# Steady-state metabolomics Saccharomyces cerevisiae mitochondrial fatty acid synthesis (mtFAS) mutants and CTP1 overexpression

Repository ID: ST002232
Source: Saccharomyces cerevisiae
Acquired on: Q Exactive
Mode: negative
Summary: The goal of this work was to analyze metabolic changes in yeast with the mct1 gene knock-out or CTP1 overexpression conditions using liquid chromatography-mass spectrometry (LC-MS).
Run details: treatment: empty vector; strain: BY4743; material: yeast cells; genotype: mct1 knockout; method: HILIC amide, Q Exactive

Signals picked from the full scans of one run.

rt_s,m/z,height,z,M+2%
154,202.074,7.5e6,-,-
154,106.038,5.8e6,-,-
154,188.058,5.3e6,-,-
154,265.084,1.9e6,-,-
154,120.061,1.5e6,-,-
154,120.044,1.5e6,-,-
154,129.034,2.2e6,-,-
154,284.126,1.8e6,-,-
154,123.068,1.6e6,-,-
154,186.086,1.5e6,-,-
154,302.116,1.5e6,-,-
154,234.078,1.4e6,-,-
154,357.156,1.4e6,-,-
154,271.131,1.4e6,-,-
154,211.082,1.3e6,-,-
154,103.018,2.6e6,-,-
154,128.013,1.8e6,-,-
154,80.002,1.4e6,-,-
154,131.013,1.4e6,-,-
155,106.038,3.3e6,-,-
155,113.025,1.4e6,-,-
156,184.044,2.9e6,-,-
156,106.046,2.9e6,-,-
156,82.030,3.5e6,-,-
156,148.070,1.6e6,-,-
156,106.045,8.8e6,-,-
156,134.047,3.3e6,-,-
157,250.085,4.4e6,-,-
157,195.068,3.7e6,-,-
157,227.069,3.0e6,-,-
157,247.073,2.3e6,-,-
157,214.085,2.0e6,-,-
157,265.095,1.9e6,-,-
157,211.063,1.9e6,-,-
157,199.099,1.8e6,-,-
157,289.095,1.8e6,-,-
157,329.127,1.8e6,-,-
157,266.079,1.8e6,-,-
157,213.053,1.8e6,-,-
157,215.094,1.7e6,-,-
157,271.095,1.4e6,-,-
157,278.079,1.3e6,-,-
157,319.106,1.3e6,-,-
157,210.079,1.1e7,-,-
157,200.094,1.0e7,-,-
157,161.083,8.1e6,-,-
157,239.105,8.1e6,-,-
157,212.094,7.9e6,1,-
157,227.105,7.5e6,1,-
157,266.116,7.3e6,-,-
157,264.100,7.1e6,-,-
157,188.094,7.0e6,-,-
157,199.074,6.9e6,-,-
157,174.079,6.6e6,-,-
157,278.116,6.2e6,1,-
157,162.079,5.8e6,-,-
157,251.105,5.5e6,-,-
157,279.111,5.4e6,-,-
157,224.094,5.3e6,-,-
157,82.041,5.1e6,-,-
157,291.111,4.7e6,-,-
157,241.084,4.3e6,-,-
157,135.068,4.2e6,-,-
157,243.100,4.1e6,-,-
157,253.084,4.1e6,-,-
157,255.100,4.1e6,-,-
157,240.100,3.9e6,-,-
157,293.127,3.8e6,-,-
157,226.073,3.8e6,-,-
157,222.078,3.7e6,-,-
157,254.116,3.7e6,-,-
157,214.110,3.6e6,-,-
157,235.074,3.6e6,-,-
157,253.121,3.5e6,-,-
157,282.111,3.5e6,-,-
157,292.132,3.4e6,-,-
157,332.137,3.4e6,-,-
157,280.131,3.3e6,-,-
157,317.127,3.3e6,-,-
157,303.111,3.1e6,-,-
157,215.105,3.1e6,-,-
157,290.116,3.1e6,-,-
157,197.083,3.0e6,-,-
157,226.110,3.0e6,-,-
157,241.121,3.0e6,-,-
157,263.105,2.9e6,-,-
157,268.131,2.8e6,-,-
157,257.116,2.7e6,-,-
157,267.100,2.7e6,-,-
157,307.142,2.7e6,-,-
157,344.137,2.7e6,-,-
157,294.111,2.6e6,-,-
157,330.122,2.6e6,-,-
157,240.089,2.6e6,-,-
157,213.078,2.6e6,-,-
157,269.115,2.6e6,-,-
157,170.072,2.5e6,-,-
157,267.111,2.5e6,-,-
157,280.095,2.5e6,-,-
157,288.100,2.4e6,-,-
157,318.122,2.4e6,-,-
157,277.095,2.4e6,-,-
157,319.142,2.3e6,-,-
157,242.105,2.3e6,-,-
157,228.100,2.3e6,-,-
157,265.120,2.2e6,-,-
157,346.153,2.2e6,-,-
157,296.126,2.2e6,-,-
157,306.122,2.1e6,-,-
157,187.099,2.1e6,-,-
157,149.083,2.0e6,-,-
157,331.142,2.0e6,-,-
157,175.099,2.0e6,-,-
157,358.153,2.0e6,-,-
157,281.115,2.0e6,-,-
157,323.137,1.9e6,-,-
157,238.109,1.9e6,-,-
157,209.083,1.9e6,-,-
157,202.110,1.8e6,-,-
157,334.153,1.8e6,-,-
157,236.094,1.8e6,-,-
157,308.127,1.7e6,-,-
157,292.095,1.7e6,-,-
157,281.127,1.7e6,-,-
157,246.044,1.7e6,-,-
157,309.122,1.6e6,-,-
157,335.137,1.6e6,-,-
157,307.106,1.6e6,-,-
157,238.073,1.6e6,-,-
157,279.100,1.6e6,-,-
157,304.131,1.6e6,-,-
157,274.084,1.6e6,-,-
157,261.089,1.5e6,-,-
157,253.096,1.5e6,-,-
157,229.073,1.5e6,-,-
157,359.148,1.4e6,-,-
157,148.071,1.4e6,-,-
157,333.121,1.4e6,-,-
157,345.132,1.3e6,-,-
157,305.127,5.6e6,-,-
157,201.090,5.6e6,-,-
157,276.100,4.7e6,-,-
157,249.089,4.4e6,-,-
157,229.084,4.0e6,-,-
157,208.063,3.3e6,-,-
157,176.094,3.2e6,-,-
157,262.085,3.1e6,-,-
157,268.095,2.9e6,-,-
157,270.111,2.0e6,-,-
157,242.116,2.0e6,-,-
157,224.058,2.0e6,-,-
157,320.137,2.0e6,-,-
157,229.121,1.9e6,-,-
157,295.142,1.8e6,-,-
157,356.138,1.8e6,-,-
157,256.095,1.7e6,-,-
157,347.137,1.6e6,-,-
157,315.111,1.6e6,-,-
157,371.148,1.5e6,-,-
157,197.066,1.3e6,-,-
157,295.106,1.3e6,-,-
157,198.042,3.3e6,-,-
157,180.032,1.9e6,-,-
158,230.068,2.7e6,-,-
158,188.083,1.4e6,-,-
158,134.895,4.9e6,-,-
158,141.021,7.9e6,-,-
158,167.037,3.1e6,-,-
158,140.026,2.2e6,-,-
159,82.030,3.1e6,-,-
159,112.041,1.4e6,-,-
159,291.044,2.0e6,-,-
159,159.031,1.0e7,-,-
159,120.021,9.2e6,-,-
159,131.041,7.2e6,-,-
159,121.028,5.1e6,-,-
159,144.021,4.0e6,-,-
159,102.010,3.9e6,-,-
159,144.044,3.5e6,-,-
159,145.016,3.1e6,-,-
159,77.014,2.6e6,-,-
159,108.034,2.6e6,-,-
160,168.032,2.2e6,-,-
160,112.986,1.5e6,-,-
160,172.027,1.4e6,-,-
160,450.263,5.8e6,-,-
160,310.098,2.8e6,-,-
160,223.091,1.4e6,-,-
161,315.100,1.6e6,-,-
161,99.020,5.2e6,-,-
161,97.005,4.4e6,-,-
161,173.047,1.1e7,-,-
161,93.010,1.0e7,-,-
161,169.052,9.6e6,1,8
161,147.031,9.1e6,-,-
161,161.047,8.8e6,-,-
161,117.021,8.1e6,-,-
161,146.047,7.2e6,-,-
161,107.038,7.1e6,-,-
161,214.073,6.7e6,-,-
